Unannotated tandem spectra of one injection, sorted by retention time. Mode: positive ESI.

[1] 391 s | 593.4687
# mass Relative
584.932 79
585.438 79
593.464 833
593.471 999

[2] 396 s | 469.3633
# mass Relative
59.067 96
389.251 48
469.365 999

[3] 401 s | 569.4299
# mass Relative
111.114 47
551.405 93
551.435 93
552.142 47
552.448 47
569.423 430
569.430 999

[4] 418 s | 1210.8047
# mass Relative
1088.592 69
1148.643 69
1150.895 69
1180.188 69
1210.788 999
1210.803 819
1210.813 860

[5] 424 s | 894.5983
# mass Relative
184.074 46
572.856 46
787.783 46
790.772 46
791.157 46
791.213 46
819.528 46
894.588 999
894.601 912
894.609 760

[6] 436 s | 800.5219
# mass Relative
521.749 54
800.512 671
800.528 999

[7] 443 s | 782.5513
# mass Relative
178.129 42
697.501 85
782.554 527
782.562 999

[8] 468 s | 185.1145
# mass Relative
55.058 49
84.080 152
93.056 98
126.089 98
144.060 98
167.108 98
185.111 901
185.115 999

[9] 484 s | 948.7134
# mass Relative
624.274 46
931.667 92
948.714 999
948.723 770

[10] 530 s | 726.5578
# mass Relative
542.493 30
640.232 30
666.457 30
667.482 92
704.814 30
708.566 30
709.495 30
724.287 30
726.547 999
726.558 749
726.566 752

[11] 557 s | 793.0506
# mass Relative
780.535 333
780.563 495
781.558 495
782.541 666
782.565 910
782.573 828
782.581 828
793.046 999
793.058 666

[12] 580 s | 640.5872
# mass Relative
283.270 161
623.515 161
640.586 999

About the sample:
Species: Homo sapiens
Preparation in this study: Plasma lipid extraction; UPLC (ACQUITY H-Class) coupled to TripleTOF 5600 mass spectrometer.
Run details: material: plasma
Project: Comparable plasma lipid changes in patients with high-grade cervical intraepithelial neoplasia and patients with cervical cancer
MassIVE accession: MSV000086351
